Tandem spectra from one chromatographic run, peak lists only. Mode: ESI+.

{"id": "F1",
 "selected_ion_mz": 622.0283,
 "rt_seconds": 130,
 "data": [[86.0959, 5], [89.0616, 14], [158.1116, 6], [203.0881, 5], [245.9387, 8], [248.9199, 6], [249.9355, 5], [287.9433, 7], [298.9300, 5], [331.9643, 8], [393.9713, 7], [437.2320, 10], [464.9216, 5], [533.9632, 6], [540.0040, 12], [611.8501, 6], [619.8768, 6], [622.0300, 100]]}

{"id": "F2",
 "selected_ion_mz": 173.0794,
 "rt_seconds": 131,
 "data": [[83.9754, 7], [84.9611, 14], [113.9408, 16], [123.0165, 9], [131.9275, 22], [132.0048, 42], [132.9562, 6], [133.9295, 7], [149.9448, 18], [150.0160, 59], [151.0126, 7], [161.0543, 13], [162.0081, 12], [165.0109, 7], [167.9503, 7], [169.9489, 9], [170.0523, 9], [173.0802, 100]]}

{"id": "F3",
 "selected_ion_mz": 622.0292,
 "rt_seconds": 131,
 "data": [[89.0596, 12], [133.0855, 9], [250.9105, 8], [294.9382, 6], [329.9560, 10], [331.9481, 9], [335.0065, 7], [361.0218, 7], [405.8532, 6], [416.1593, 7], [442.8983, 7], [455.9866, 9], [457.9838, 7], [479.9818, 10], [525.7884, 6], [599.0111, 11], [619.3281, 7], [622.0269, 100]]}

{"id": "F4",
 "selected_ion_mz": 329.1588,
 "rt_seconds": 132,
 "data": [[174.9614, 17], [220.1300, 31], [226.8926, 12], [282.8455, 22], [286.9769, 19], [293.9439, 28], [295.8678, 11], [301.0982, 16], [304.9302, 16], [307.9170, 35], [307.9779, 16], [324.8994, 18], [329.1622, 100]]}

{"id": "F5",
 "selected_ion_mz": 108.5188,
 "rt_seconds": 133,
 "data": [[87.0030, 100], [90.9478, 39], [94.9964, 17], [96.0120, 84], [98.8590, 44]]}

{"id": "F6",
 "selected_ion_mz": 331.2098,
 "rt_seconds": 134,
 "data": [[89.0573, 5], [139.1091, 5], [149.0623, 4], [164.9864, 4], [188.0197, 3], [210.8717, 5], [253.9038, 4], [255.0123, 7], [255.1192, 3], [265.0804, 3], [287.1231, 3], [305.1140, 6], [309.0272, 6], [309.9415, 4], [313.7018, 5], [329.1544, 9], [329.1954, 23], [331.2125, 100]]}

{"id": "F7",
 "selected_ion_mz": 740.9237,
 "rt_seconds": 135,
 "data": [[89.0582, 49], [133.0858, 99], [177.1131, 56], [250.0246, 26], [375.2070, 26], [437.2380, 30], [525.2964, 49], [548.1737, 34], [603.3602, 29], [683.9497, 30], [708.4246, 34], [730.4420, 47], [732.2696, 26], [732.4030, 63], [732.9217, 100], [733.4188, 49], [738.4305, 29], [738.9385, 42]]}

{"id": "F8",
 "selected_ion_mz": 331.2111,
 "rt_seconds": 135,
 "data": [[142.0616, 5], [174.9898, 5], [196.9393, 8], [205.0775, 4], [224.9855, 7], [237.0870, 5], [240.0353, 7], [243.0091, 5], [263.0245, 8], [263.1082, 9], [307.0356, 7], [308.9146, 8], [311.0637, 9], [324.8763, 6], [329.1366, 8], [329.1954, 20], [331.2118, 100]]}

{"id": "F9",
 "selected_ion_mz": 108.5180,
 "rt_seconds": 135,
 "data": [[86.0071, 41], [87.0048, 100], [96.0075, 86], [98.0146, 19]]}

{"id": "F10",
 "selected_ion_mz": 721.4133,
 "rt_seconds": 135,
 "data": [[86.0955, 61], [89.0624, 77], [201.1228, 53], [219.1320, 68], [283.1753, 56], [337.9518, 52], [468.9635, 53], [479.2748, 73], [539.3904, 50], [542.3868, 52], [543.9075, 48], [557.9255, 50], [580.8413, 52], [585.8076, 53], [710.9055, 84], [718.9131, 89], [719.2568, 55], [719.4044, 100]]}

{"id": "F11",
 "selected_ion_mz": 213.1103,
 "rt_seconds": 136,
 "data": [[84.9588, 10], [89.0600, 10], [125.9712, 8], [125.9941, 25], [131.9315, 8], [143.9958, 23], [150.9424, 12], [161.9982, 7], [163.1480, 8], [167.0242, 7], [172.9773, 7], [176.0229, 11], [180.0243, 11], [184.9785, 7], [190.0209, 12], [190.7839, 9], [213.1076, 100]]}

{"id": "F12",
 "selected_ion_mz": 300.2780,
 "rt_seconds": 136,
 "data": [[125.0598, 5], [137.0604, 5], [141.1460, 14], [171.0109, 6], [176.9286, 5], [178.9429, 9], [209.0779, 7], [209.1511, 5], [212.9495, 8], [215.9482, 6], [217.0004, 5], [221.0557, 6], [246.0495, 5], [247.0452, 7], [256.0078, 7], [261.0228, 5], [263.7329, 19], [300.2767, 100]]}

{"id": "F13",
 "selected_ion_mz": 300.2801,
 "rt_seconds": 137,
 "data": [[102.9511, 4], [130.0523, 5], [133.0874, 5], [151.9365, 5], [165.9892, 4], [167.0730, 4], [192.0147, 5], [195.0191, 6], [210.0376, 4], [230.0456, 4], [235.1654, 7], [238.8890, 4], [248.9920, 4], [268.9789, 5], [279.0307, 4], [289.0826, 4], [297.0709, 4], [300.2791, 100]]}

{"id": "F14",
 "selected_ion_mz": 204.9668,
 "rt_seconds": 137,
 "data": [[131.0497, 63], [132.9752, 54], [140.0569, 63], [163.9360, 61], [178.1158, 51], [181.0418, 68], [183.0101, 46], [184.0848, 63], [186.9483, 41], [193.0690, 100], [200.9800, 49]]}

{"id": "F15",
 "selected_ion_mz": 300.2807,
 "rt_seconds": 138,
 "data": [[75.0448, 11], [140.1419, 19], [153.0089, 11], [180.1155, 9], [193.1192, 8], [211.0673, 8], [215.0259, 9], [215.9345, 9], [218.8143, 8], [239.0443, 11], [260.0423, 7], [261.1911, 8], [263.9967, 11], [271.1439, 8], [273.0387, 8], [279.0227, 9], [298.0082, 9], [300.2787, 100]]}

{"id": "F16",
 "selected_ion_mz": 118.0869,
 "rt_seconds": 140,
 "data": [[106.5434, 11], [118.0859, 100]]}

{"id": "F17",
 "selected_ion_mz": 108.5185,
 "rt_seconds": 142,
 "data": [[87.0068, 100], [96.0007, 85], [96.1299, 30], [105.0155, 74]]}

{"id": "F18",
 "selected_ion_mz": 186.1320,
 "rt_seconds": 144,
 "data": [[89.0413, 12], [95.0053, 9], [119.9796, 8], [121.0662, 12], [127.1170, 8], [131.9147, 10], [143.9575, 10], [145.1041, 18], [161.9690, 19], [163.1145, 100], [163.9637, 12], [164.1186, 17], [166.0190, 9], [172.0289, 9], [181.1040, 8], [181.1297, 22], [181.9505, 21], [186.1291, 35]]}

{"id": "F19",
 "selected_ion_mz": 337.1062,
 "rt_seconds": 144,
 "data": [[89.0506, 10], [97.0104, 12], [99.9871, 11], [177.0920, 12], [195.0294, 14], [226.9467, 12], [231.8021, 9], [237.9972, 10], [251.9042, 12], [254.8734, 11], [259.0051, 10], [263.9524, 12], [275.0029, 11], [289.1228, 9], [301.9043, 13], [329.3194, 18], [335.1793, 10], [337.1048, 100]]}

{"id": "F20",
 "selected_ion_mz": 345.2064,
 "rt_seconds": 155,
 "data": [[121.0625, 15], [123.0862, 20], [149.0664, 11], [149.0994, 25], [163.1142, 20], [174.1060, 17], [175.1174, 13], [207.1210, 11], [227.1485, 12], [227.9092, 11], [271.9236, 17], [281.1927, 12], [287.0460, 13], [289.8204, 11], [310.9846, 14], [322.9576, 13], [327.1119, 12], [345.2107, 100]]}

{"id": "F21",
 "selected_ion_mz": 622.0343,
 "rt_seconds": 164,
 "data": [[222.9440, 5], [222.9785, 6], [225.2272, 5], [226.1149, 11], [228.9141, 5], [242.9240, 5], [245.9315, 15], [250.9150, 5], [289.9462, 6], [346.3708, 5], [383.1425, 6], [396.9690, 5], [477.9887, 9], [540.0107, 10], [551.2154, 5], [567.5634, 6], [572.5823, 5], [622.0304, 100]]}

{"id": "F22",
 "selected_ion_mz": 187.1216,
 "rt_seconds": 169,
 "data": [[109.0972, 7], [128.9534, 4], [135.9449, 8], [146.9824, 9], [159.9695, 8], [163.1122, 8], [173.9793, 8], [181.9791, 17], [187.1203, 100]]}

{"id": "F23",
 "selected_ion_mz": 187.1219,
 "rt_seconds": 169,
 "data": [[114.9702, 8], [118.9623, 11], [119.9739, 7], [123.1190, 5], [128.9540, 9], [137.0396, 14], [158.0137, 6], [163.0009, 10], [163.1149, 16], [165.0135, 7], [165.0724, 11], [171.0610, 7], [183.0230, 7], [187.1205, 100]]}

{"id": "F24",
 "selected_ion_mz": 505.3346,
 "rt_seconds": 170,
 "data": [[157.0225, 5], [215.1182, 6], [310.0323, 6], [317.9504, 5], [345.2311, 5], [354.1236, 5], [379.0396, 5], [392.9213, 5], [392.9606, 5], [416.7945, 6], [430.8666, 5], [442.8627, 7], [447.1728, 5], [449.8629, 5], [459.1882, 5], [463.0383, 5], [463.1276, 6], [505.3366, 100]]}

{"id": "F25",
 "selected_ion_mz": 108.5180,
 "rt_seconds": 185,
 "data": [[81.0323, 21], [87.0037, 12], [96.0118, 100]]}

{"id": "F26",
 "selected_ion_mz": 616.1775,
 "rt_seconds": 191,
 "data": [[345.8405, 2], [352.3864, 2], [356.2891, 2], [379.0374, 2], [483.1264, 2], [497.1429, 4], [498.1516, 32], [499.1594, 5], [543.1506, 2], [555.1696, 3], [557.0239, 2], [557.1240, 4], [557.1632, 29], [557.2176, 3], [558.1717, 9], [601.4479, 2], [614.1896, 5], [616.1765, 100]]}

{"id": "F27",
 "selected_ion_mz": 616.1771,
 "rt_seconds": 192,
 "data": [[267.0544, 1], [336.8978, 2], [400.0531, 1], [412.5007, 2], [497.1459, 5], [498.1482, 12], [499.1557, 5], [500.1551, 3], [500.9825, 2], [540.1081, 2], [549.6739, 1], [555.1687, 3], [556.1694, 2], [557.1049, 2], [557.1620, 33], [558.1642, 11], [614.1791, 9], [616.1777, 100]]}

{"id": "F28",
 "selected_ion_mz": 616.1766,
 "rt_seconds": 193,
 "data": [[117.0890, 2], [404.8945, 2], [483.1381, 3], [496.1442, 4], [497.1050, 2], [497.1475, 5], [498.1520, 21], [499.1500, 6], [500.1617, 2], [543.1569, 2], [543.5171, 2], [555.1696, 2], [557.0952, 3], [557.1660, 41], [558.1620, 5], [599.4346, 2], [614.1755, 11], [616.1780, 100]]}

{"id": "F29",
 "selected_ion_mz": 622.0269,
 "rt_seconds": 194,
 "data": [[120.9865, 5], [230.9313, 6], [232.9222, 6], [232.9702, 8], [245.9413, 8], [368.1448, 6], [402.7727, 6], [428.9495, 7], [455.9757, 8], [473.5590, 6], [500.1530, 6], [501.1553, 6], [510.9459, 6], [521.4185, 6], [557.1015, 7], [581.5532, 5], [619.1791, 7], [622.0344, 100]]}

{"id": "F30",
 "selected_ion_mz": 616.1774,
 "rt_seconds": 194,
 "data": [[117.0929, 2], [403.0058, 2], [483.1323, 2], [485.1482, 2], [495.1543, 2], [496.1510, 2], [497.1379, 4], [498.1499, 17], [498.4053, 2], [499.1611, 5], [549.0338, 2], [555.1519, 2], [557.1617, 25], [558.1723, 12], [570.1391, 2], [577.2818, 2], [614.1711, 7], [616.1775, 100]]}

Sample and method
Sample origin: Mus musculus
Mass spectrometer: maXis
Study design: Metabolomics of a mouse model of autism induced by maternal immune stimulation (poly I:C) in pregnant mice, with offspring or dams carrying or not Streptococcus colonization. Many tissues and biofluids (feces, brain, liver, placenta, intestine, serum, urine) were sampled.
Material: serum
Treatment: poly I:C, no Streptococcus
Dataset: CalTech murine model autism study 2nd set
